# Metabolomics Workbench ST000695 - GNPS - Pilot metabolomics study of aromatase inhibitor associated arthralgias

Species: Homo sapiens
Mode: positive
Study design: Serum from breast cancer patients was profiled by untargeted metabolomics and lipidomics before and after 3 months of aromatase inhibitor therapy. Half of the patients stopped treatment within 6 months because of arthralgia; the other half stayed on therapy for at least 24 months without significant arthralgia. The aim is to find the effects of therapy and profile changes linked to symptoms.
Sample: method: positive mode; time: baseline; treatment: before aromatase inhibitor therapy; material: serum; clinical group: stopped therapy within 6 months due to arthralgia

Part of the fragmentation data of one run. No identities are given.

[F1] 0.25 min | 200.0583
(54.9846 51), (56.9632 40), (71.9495 42), (98.9697 1000), (116.9787 68), (139.9937 147), (158.9868 122), (159.0216 80)

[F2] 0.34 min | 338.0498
(71.0390 162), (88.0644 151), (90.0617 35), (105.0896 34), (177.0431 1000), (179.0401 919), (230.0463 36), (232.0426 86), (265.0974 120), (266.1043 65), (283.0502 35), (285.0469 160), (293.0938 67)

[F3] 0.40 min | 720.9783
(112.8958 326), (114.8933 199), (136.9411 210), (268.8279 216), (270.8286 276), (276.9012 167), (278.9017 393), (284.8033 183), (292.8749 689), (294.8745 1000), (300.9422 321), (316.9229 236), (426.7624 169), (442.7398 350), (442.9158 235), (458.8800 478), (524.7423 312), (540.7115 562), (540.8810 736), (556.8606 519), (622.7207 265), (622.8965 411)

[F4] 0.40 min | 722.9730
(112.8969 640), (114.8923 395), (136.9401 474), (234.9171 410), (268.8312 716), (270.8291 655), (276.8992 307), (278.8982 564), (292.8763 824), (294.8739 1000), (296.8718 450), (316.9162 416), (444.7313 527), (466.7750 301), (526.7296 434), (542.7093 791), (542.8737 398), (558.8447 558), (566.7667 321), (624.7126 337), (624.8172 405), (624.8759 450)

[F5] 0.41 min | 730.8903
(112.8945 181), (114.8945 247), (234.9165 210), (270.8334 187), (272.8269 159), (292.8786 610), (294.8732 1000), (450.8157 351), (452.8105 294), (468.7810 251), (472.8702 161), (474.8659 220), (476.8510 199), (490.8323 148), (532.8282 160), (534.6630 154), (534.8076 291), (550.7793 816), (566.7513 223), (630.7800 223), (632.6122 161), (632.7897 512)

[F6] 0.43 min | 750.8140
(112.8972 136), (136.9402 71), (218.9440 89), (234.9170 79), (276.9020 108), (292.8756 865), (300.9491 83), (308.8507 119), (316.9158 357), (332.8925 104), (390.8577 95), (398.9281 70), (456.7189 84), (456.8851 152), (472.8570 415), (488.8278 109), (496.8906 68), (554.8597 346), (570.8339 531), (586.7971 132), (652.8389 456), (750.8126 1000)

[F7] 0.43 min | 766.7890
(112.8956 89), (136.9422 134), (234.9194 125), (292.8742 715), (308.8505 301), (316.9185 278), (332.8916 121), (390.8400 75), (390.8595 60), (398.9288 71), (414.8980 125), (472.8548 402), (488.8299 400), (496.8930 79), (496.9180 74), (504.7948 80), (570.8374 559), (586.8036 459), (594.8644 130), (594.8834 105), (668.8049 361), (766.7936 1000)

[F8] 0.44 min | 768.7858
(136.9389 187), (234.9120 151), (292.8738 429), (294.8758 521), (310.8493 342), (316.9203 333), (332.8970 256), (392.8485 218), (472.8511 272), (474.8509 498), (488.8300 291), (490.8272 585), (496.8951 238), (570.8363 266), (572.8292 882), (586.8135 157), (588.8085 838), (596.8802 158), (670.8122 790), (670.8975 288), (719.4125 149), (768.7959 1000)

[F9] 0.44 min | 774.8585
(136.9398 139), (218.9430 254), (234.9163 213), (300.9453 181), (316.9207 646), (332.8936 171), (382.9525 63), (398.9243 238), (414.8990 256), (430.8642 21), (480.9281 235), (496.9001 633), (512.8785 161), (578.9044 448), (594.8781 559), (610.8513 107), (676.8835 334), (692.8644 28), (774.8603 1000)

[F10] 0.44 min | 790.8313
(136.9388 115), (218.9419 230), (234.9177 339), (300.9470 104), (316.9212 716), (332.8931 472), (398.9240 187), (414.8957 406), (430.8768 32), (496.9031 570), (512.8776 605), (528.8466 91), (594.8782 702), (610.8552 677), (626.8174 80), (692.8528 280), (774.8484 23), (790.8307 1000)

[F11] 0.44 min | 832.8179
(234.9174 95), (292.8754 446), (308.8487 90), (316.9218 209), (332.9022 147), (398.9192 100), (456.8888 336), (472.8530 306), (480.9262 167), (488.8297 111), (496.8936 122), (514.8740 87), (538.8917 119), (554.8611 613), (570.8261 129), (570.8466 124), (610.8400 83), (636.8638 267), (652.8310 204), (668.8022 111), (734.8362 445), (832.8162 1000)

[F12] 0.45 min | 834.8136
(234.9196 76), (292.8745 192), (294.8758 399), (316.9189 146), (332.8930 154), (334.8896 137), (458.8802 265), (474.8478 201), (514.8749 88), (554.8566 183), (556.8558 522), (562.9205 92), (572.8289 257), (578.9128 133), (580.9044 80), (654.8231 99), (654.8505 92), (734.8245 113), (736.8469 235), (785.4594 186), (785.9596 124), (834.8146 1000)

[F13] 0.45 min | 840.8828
(136.9399 116), (218.9437 162), (234.9167 128), (300.9475 333), (316.9219 448), (332.8926 95), (382.9500 102), (398.9236 259), (414.8992 143), (464.9560 290), (480.9304 452), (496.8949 183), (546.7907 80), (546.9547 131), (562.9308 613), (578.9056 523), (594.8875 94), (644.9354 122), (660.9153 379), (676.8813 146), (742.9188 446), (840.8839 1000)

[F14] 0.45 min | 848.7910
(292.8748 422), (300.9480 118), (308.8516 97), (316.9167 193), (398.9319 106), (456.8854 206), (472.8565 404), (488.8244 324), (496.8981 130), (554.8361 98), (554.8596 280), (570.8309 546), (572.8301 127), (578.9104 199), (586.8084 169), (652.8328 332), (668.8073 122), (668.8416 107), (750.8131 387), (799.4796 218), (799.9836 84), (848.7783 1000)

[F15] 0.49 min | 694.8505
(136.9390 143), (176.8749 368), (218.9456 141), (234.9173 312), (236.9119 157), (316.9221 411), (318.9203 461), (332.8993 195), (334.8886 199), (340.8811 397), (356.8540 231), (416.9007 416), (496.9102 242), (498.9081 221), (512.8727 215), (514.8618 123), (536.8467 346), (596.8156 133), (596.8749 1000), (634.8065 457), (634.8399 205), (694.8605 634)

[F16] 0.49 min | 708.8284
(136.9392 108), (218.9412 214), (234.9162 348), (316.9213 508), (332.8928 494), (414.9004 849), (425.1401 152), (426.1555 76), (512.8008 125), (512.8778 1000), (528.8380 254), (610.8486 903)

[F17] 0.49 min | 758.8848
(136.9395 145), (184.0708 34), (234.9194 267), (300.9528 129), (316.9206 525), (480.9244 845), (496.8827 55), (496.9015 111), (562.9282 324), (578.8758 120), (578.9084 1000), (594.8753 182), (654.7780 191), (660.7485 320), (660.8901 320), (660.9191 128), (698.7440 263), (758.8816 411)

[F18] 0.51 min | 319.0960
(94.9303 154), (136.9404 677), (138.9380 736), (160.8995 47), (176.8754 81), (176.9357 67), (218.9458 233), (219.9516 30), (220.9391 362), (221.0377 30), (234.9229 31), (236.9153 377), (274.9061 272), (319.0963 1000)

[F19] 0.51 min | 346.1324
(136.9743 50), (147.1154 52), (229.2042 97), (311.2192 38), (346.1361 1000)

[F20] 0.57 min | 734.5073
(89.0641 55), (101.0985 59), (133.0861 34), (145.1243 39), (145.1323 78), (159.1361 86), (189.1480 63), (191.1301 40), (203.1641 56), (320.2152 70), (348.1925 73), (415.2168 179), (425.1478 80), (426.1494 81), (432.2383 135), (433.2423 61), (453.1667 1000), (454.1701 665), (455.1553 42), (456.1675 187), (717.4812 78), (717.5172 52)

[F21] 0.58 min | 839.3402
(425.1366 259), (453.1679 1000), (839.3417 101)

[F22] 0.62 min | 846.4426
(119.0859 119), (135.0805 36), (281.1387 83), (415.2103 1000), (432.2371 411), (846.4406 151)

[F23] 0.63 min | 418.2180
(91.0569 20), (116.0520 19), (117.0730 14), (119.0847 453), (120.0891 426), (121.0920 146), (122.0953 44), (133.0644 42), (135.0803 61), (136.0816 29), (159.1171 16), (365.3002 14), (383.1599 15), (401.1511 15), (401.2018 130), (401.2254 19), (418.2179 1000)

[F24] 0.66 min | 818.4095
(119.0857 104), (281.1382 48), (387.1802 219), (404.2068 110), (415.2116 1000), (432.2381 548), (818.4127 204)

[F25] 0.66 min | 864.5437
(119.0924 53), (133.0643 59), (135.0820 34), (145.1222 44), (281.1443 73), (415.2110 1000), (416.2131 513), (417.2225 251), (431.2053 121), (432.2201 50), (432.2456 356), (433.2098 40), (433.2206 96), (433.2409 106), (434.2552 81), (450.2450 31), (452.6664 47), (453.1579 129), (453.1798 78), (454.1510 47), (847.5718 64), (847.6068 127)

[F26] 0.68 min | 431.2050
(105.0709 40), (116.9660 56), (119.0853 313), (120.0884 125), (133.0638 1000), (135.0791 117), (151.0784 97), (177.1245 62), (195.0340 108), (237.0784 40), (237.0871 169), (279.1219 268), (281.1382 52), (297.1314 522), (311.1910 41), (367.3062 104), (377.2857 75), (395.2901 232), (396.1870 175), (413.3099 124), (414.2014 479), (415.2118 569)

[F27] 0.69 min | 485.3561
(57.0722 20), (59.0509 21), (89.0578 118), (89.0669 25), (115.1127 48), (119.0864 19), (133.0835 151), (147.1017 72), (159.1405 101), (247.1865 28), (284.1761 105), (414.3345 18), (437.3076 19), (450.3615 132), (476.8467 528), (485.3505 1000)

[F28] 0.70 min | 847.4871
(119.0857 144), (120.0890 38), (135.0802 41), (281.1379 75), (282.1412 34), (415.2106 1000), (416.2149 944), (432.2371 403), (433.2414 402)

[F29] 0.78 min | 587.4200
(59.0509 21), (89.0600 20), (133.0854 26), (159.1440 18), (173.0791 64), (177.1123 18), (203.1693 21), (365.2529 13), (365.7671 17), (371.2285 20), (372.2276 20), (416.2094 40), (437.1917 176), (453.1631 74), (527.0854 42), (527.1006 13), (528.1490 28), (552.4045 33), (552.4280 21), (570.4368 21), (578.9042 120), (587.4245 1000)

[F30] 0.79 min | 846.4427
(119.0861 93), (281.1385 63), (415.2109 1000), (432.2376 323), (846.4409 104)
